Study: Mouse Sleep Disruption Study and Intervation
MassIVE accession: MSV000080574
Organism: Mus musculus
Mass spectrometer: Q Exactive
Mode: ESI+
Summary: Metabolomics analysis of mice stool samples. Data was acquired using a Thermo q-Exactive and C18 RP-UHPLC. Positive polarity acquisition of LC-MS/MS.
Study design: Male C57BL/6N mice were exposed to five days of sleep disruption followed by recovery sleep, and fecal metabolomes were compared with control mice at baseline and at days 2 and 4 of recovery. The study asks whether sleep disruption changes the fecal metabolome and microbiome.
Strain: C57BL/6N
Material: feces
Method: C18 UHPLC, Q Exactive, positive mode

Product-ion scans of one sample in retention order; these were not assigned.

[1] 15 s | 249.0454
101.008 7
118.086 4
119.019 8
129.003 75
130.004 11
131.129 4
134.032 9
143.019 65
144.020 11
147.014 81
148.015 14
155.019 8
159.014 11
161.029 30
162.031 5
173.029 6
177.024 5
189.024 100
190.026 20
207.035 7
249.045 23

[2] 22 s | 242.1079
84.081 4
89.042 73
106.068 73
126.066 100
127.070 5
129.102 4
137.046 6
140.034 6
141.038 4
196.096 9

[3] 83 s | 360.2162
72.081 5
84.081 5
86.097 100
87.100 5
129.102 12
199.180 30
200.128 13
227.175 10
247.128 8
307.164 6

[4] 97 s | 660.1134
62.943 5
64.910 5
138.054 6
181.049 6
246.005 7
264.018 96
282.028 88
283.036 6
432.670 6
453.060 100
454.064 30

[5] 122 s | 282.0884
92.049 13
108.044 28
109.048 5
122.071 4
124.087 59
125.090 10
157.015 5
158.007 42
204.044 6
205.047 11
206.039 100
207.042 9
213.113 8
282.089 16

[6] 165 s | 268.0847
171.033 6
209.048 10
227.059 49
228.062 7
245.069 100
246.073 14
263.080 35
264.084 5

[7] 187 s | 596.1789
61.942 7
86.096 12
91.929 7
93.904 7
110.071 10
112.990 7
135.171 8
155.944 8
283.018 13
307.059 17
350.077 12
363.085 9
365.101 13
393.096 13
409.095 9
515.134 100
516.134 40

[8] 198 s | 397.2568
70.065 1
72.081 1
361.285 1
379.246 2
379.296 1
397.257 100

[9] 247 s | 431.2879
81.070 5
93.070 4
95.086 5
123.055 100
124.059 5
134.027 7
431.290 40

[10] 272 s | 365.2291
111.042 1
259.166 1
365.229 100
